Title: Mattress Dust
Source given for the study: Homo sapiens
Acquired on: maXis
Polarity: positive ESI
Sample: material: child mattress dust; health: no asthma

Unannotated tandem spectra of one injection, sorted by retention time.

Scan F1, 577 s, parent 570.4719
strong (>30%): 215.126 311.293 570.470
medium (5-30%): 216.127 217.132 312.297 501.385

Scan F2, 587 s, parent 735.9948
strong (>30%): 133.087 144.075 166.091 177.111 188.101 210.113 221.141 232.131 377.215
medium (5-30%): 501.338

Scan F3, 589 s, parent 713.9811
strong (>30%): 117.092 133.086 144.075 166.088 177.110 188.103 289.159 311.290 377.218 421.228
medium (5-30%): 331.165

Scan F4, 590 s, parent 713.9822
strong (>30%): 133.088 144.077 155.095 177.111 188.099 221.139 421.244
medium (5-30%): 210.110 378.215

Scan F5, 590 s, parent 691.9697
strong (>30%): 133.086 144.074 166.090 177.113 188.102 221.135 377.215 421.229 657.366
medium (5-30%): 225.253 333.194

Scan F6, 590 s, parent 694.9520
strong (>30%): 694.948
medium (5-30%): 144.074 166.092 691.495 692.495
weak (<5%): 133.088 177.111 311.294 333.188 377.210 421.237

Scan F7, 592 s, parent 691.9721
strong (>30%): 131.071 133.087 144.076 177.112 333.189 378.212 421.235
medium (5-30%): 166.091 221.139 311.299 375.205 377.215 485.341 690.090

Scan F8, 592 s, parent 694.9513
strong (>30%): 694.951
medium (5-30%): 133.083 144.077 166.089 177.109 333.184 691.497 692.499
weak (<5%): 188.101 221.144 289.161 377.217

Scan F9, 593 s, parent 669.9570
strong (>30%): 133.087 144.075 166.092 177.112 188.104 210.114 311.296 333.187 377.211 421.241
medium (5-30%): 89.063 134.092 232.127 265.168 485.337

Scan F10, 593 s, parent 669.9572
strong (>30%): 133.086 144.075 177.111 188.102 210.114 333.191 377.213
medium (5-30%): 166.091 178.116 221.138 232.127 289.163 311.290 378.221 419.225 421.242 669.949

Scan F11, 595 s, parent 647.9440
strong (>30%): 133.085 144.076 166.088 177.111 221.139 333.187 377.217 421.244
medium (5-30%): 188.103 289.157 311.293 378.218 485.348 613.345 645.405

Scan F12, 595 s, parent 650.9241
strong (>30%): 650.922
medium (5-30%): 133.085 166.087 188.100 377.209 647.468 648.471
weak (<5%): 144.076 177.113 199.092 210.119 333.195 421.231

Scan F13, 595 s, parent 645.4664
strong (>30%): 133.085 144.077 177.112 221.135 265.160
medium (5-30%): 102.066 117.092 124.083 155.097 166.089 175.097 283.176 333.189 377.217 416.259 419.226

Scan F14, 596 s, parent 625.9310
strong (>30%): 133.087 144.075 166.090 177.111 221.143 232.126 333.184
medium (5-30%): 102.068 124.081 134.090 188.102 289.163 311.296 312.298 331.167 375.200 377.214 421.245 427.300 441.314 595.324

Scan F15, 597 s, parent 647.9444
strong (>30%): 133.085 144.078 166.090 177.110 188.104 333.187

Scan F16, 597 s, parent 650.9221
strong (>30%): 647.472 648.473 650.923
medium (5-30%): 166.093 177.110

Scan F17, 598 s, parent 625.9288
strong (>30%): 124.078 133.086 144.077 155.097 166.090 175.093 177.111 221.140 283.262 284.267 311.291 333.185 377.210 419.226 421.236 529.355
medium (5-30%): 312.291

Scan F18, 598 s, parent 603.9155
strong (>30%): 133.086 144.077 166.088 177.111 188.103 333.192 377.213 421.243
medium (5-30%): 221.139 289.162 313.302 378.221 455.327 457.316 499.351 525.282 551.297

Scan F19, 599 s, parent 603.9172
strong (>30%): 133.085 144.077 177.111 188.102 221.136 377.218 419.227 421.233 602.385
medium (5-30%): 210.119 265.169 331.166

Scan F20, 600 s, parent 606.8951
strong (>30%): 603.443 604.446 606.895
medium (5-30%): 144.073
weak (<5%): 133.087 177.111 311.291 377.216

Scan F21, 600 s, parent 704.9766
strong (>30%): 133.086 144.076 166.089 177.112 188.099 199.126 210.116 232.125 349.179 393.213 457.307

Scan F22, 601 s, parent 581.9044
strong (>30%): 133.085 144.076 166.087 177.112 283.261 333.190
medium (5-30%): 134.092 221.132 227.165 284.265 309.277 311.294 371.248 377.212 378.221 463.252 471.323 507.276 569.318

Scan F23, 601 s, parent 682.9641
strong (>30%): 133.086 144.076 166.089 177.111 232.131 349.188
medium (5-30%): 134.086 188.105 210.114 375.196 393.204 437.232 657.359

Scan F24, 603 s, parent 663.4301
strong (>30%): 663.429
medium (5-30%): 144.078 177.111 349.177 437.232
weak (<5%): 133.086 166.090 221.139 254.131 393.211

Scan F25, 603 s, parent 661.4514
strong (>30%): 133.086 166.090 177.114 221.138 437.234
medium (5-30%): 144.077 188.102 210.114 349.183

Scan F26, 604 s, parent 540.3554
strong (>30%): 540.354
medium (5-30%): 133.085 144.074 177.113 283.262
weak (<5%): 166.088 188.101 311.297 333.184 375.196 377.215 378.218 419.230 525.294

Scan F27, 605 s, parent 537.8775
strong (>30%): 133.085 144.074 166.089 177.112 221.135 333.193 377.218
medium (5-30%): 188.106 265.171 283.255 375.203 441.321

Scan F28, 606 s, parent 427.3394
strong (>30%): 427.338
medium (5-30%): 339.324 340.327

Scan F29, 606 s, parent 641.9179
strong (>30%): 641.915
medium (5-30%): 133.084 144.075 166.090 305.153

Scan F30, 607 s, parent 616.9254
strong (>30%): 133.086 144.078 166.089 177.112 221.138
medium (5-30%): 111.118 349.183 393.208 437.233

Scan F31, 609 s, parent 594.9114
strong (>30%): 133.085 144.076 166.091 177.112 221.140 349.183 393.210 481.265 569.313
medium (5-30%): 97.101 199.124 305.156 375.196

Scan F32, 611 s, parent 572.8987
strong (>30%): 111.119 133.087 144.076 155.100 166.089 177.113 178.120 188.100 210.117 232.125 305.150 349.183 393.209 419.235 569.315

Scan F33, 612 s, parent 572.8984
strong (>30%): 133.086 144.076 166.092 177.113 178.119 188.100 221.140 261.131 349.185 393.209 569.403 570.401

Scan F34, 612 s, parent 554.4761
strong (>30%): 199.132 311.295 554.472
medium (5-30%): 200.137 312.298 313.307

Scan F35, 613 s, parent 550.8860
strong (>30%): 133.087 177.111 199.131 221.139 311.293
medium (5-30%): 109.100 117.086 123.117 144.077 166.087 303.139 349.183 437.236

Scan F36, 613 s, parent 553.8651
strong (>30%): 199.132 311.293 312.297 553.863
medium (5-30%): 109.101 144.076 166.088 177.112 200.136 221.139 349.176 393.214

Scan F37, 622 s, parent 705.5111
strong (>30%): 705.509
weak (<5%): 134.089

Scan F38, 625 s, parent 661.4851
strong (>30%): 661.486

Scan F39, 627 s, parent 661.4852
strong (>30%): 661.486

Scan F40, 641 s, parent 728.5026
strong (>30%): 133.085 144.076 166.090 175.097 177.114 210.114 221.137
medium (5-30%): 377.215

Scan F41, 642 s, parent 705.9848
strong (>30%): 133.085 144.075 166.090 177.113 188.104 221.138 377.217

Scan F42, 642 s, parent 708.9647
strong (>30%): 708.963
medium (5-30%): 133.086 144.076 166.087 177.114 377.208 421.241

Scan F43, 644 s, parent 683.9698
strong (>30%): 133.086 144.078 166.089 177.111 188.103 210.117 254.146 333.192 457.315 463.249 485.338

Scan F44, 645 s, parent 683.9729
strong (>30%): 133.085 144.077 166.088 177.112 188.098 333.184 377.213 499.354

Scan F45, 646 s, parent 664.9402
strong (>30%): 664.939
medium (5-30%): 133.085 166.087 177.114 188.105 221.137 377.210
weak (<5%): 144.076

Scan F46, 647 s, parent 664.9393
strong (>30%): 664.939
medium (5-30%): 133.086 144.077 166.093
weak (<5%): 177.109 188.104 377.208 421.244 422.249

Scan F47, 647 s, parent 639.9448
strong (>30%): 133.089 144.079 177.112 188.104 221.139 377.214 421.239

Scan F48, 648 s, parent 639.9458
strong (>30%): 133.086 144.075 166.093 177.111 188.097 210.116 333.186 377.212 421.245 422.235 457.309

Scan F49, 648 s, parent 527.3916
strong (>30%): 527.392
weak (<5%): 311.298

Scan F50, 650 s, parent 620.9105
strong (>30%): 620.910
medium (5-30%): 133.084 144.076 177.111 289.161 333.182 377.216 469.350

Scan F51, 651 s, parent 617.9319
strong (>30%): 117.092 133.086 144.075 166.090 177.112 188.103 377.218 421.244
medium (5-30%): 221.137 485.342 615.446

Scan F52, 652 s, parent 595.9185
strong (>30%): 133.086 144.076 166.088 177.110 221.137 333.186
medium (5-30%): 135.103 377.217 385.255 515.361 551.311 569.320

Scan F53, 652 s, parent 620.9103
strong (>30%): 620.911
medium (5-30%): 133.085 177.109 221.136 377.205

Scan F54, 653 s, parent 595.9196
strong (>30%): 133.085 144.077 166.088 177.112 221.139 232.127 241.183 333.188 421.240
medium (5-30%): 102.069 155.095 175.099 289.160 311.297 349.181 377.210

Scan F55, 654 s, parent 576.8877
strong (>30%): 576.886
medium (5-30%): 133.084 166.090 177.112 377.219 525.286

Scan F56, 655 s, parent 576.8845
strong (>30%): 576.886
medium (5-30%): 133.088 144.075 166.085 177.110 377.208 525.276

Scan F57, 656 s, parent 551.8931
strong (>30%): 133.084 144.077 166.088 177.112 188.099 221.139 289.169 377.212

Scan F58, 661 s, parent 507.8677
strong (>30%): 133.086 144.075 177.113 333.187 377.213 421.234 481.260
medium (5-30%): 435.226

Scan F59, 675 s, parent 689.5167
strong (>30%): 689.517

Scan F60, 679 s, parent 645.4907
strong (>30%): 645.491
weak (<5%): 643.464

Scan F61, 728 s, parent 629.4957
strong (>30%): 629.496

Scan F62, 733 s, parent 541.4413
strong (>30%): 541.442
medium (5-30%): 539.425

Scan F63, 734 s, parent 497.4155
strong (>30%): 497.415
medium (5-30%): 283.263 311.291 495.401
weak (<5%): 284.265
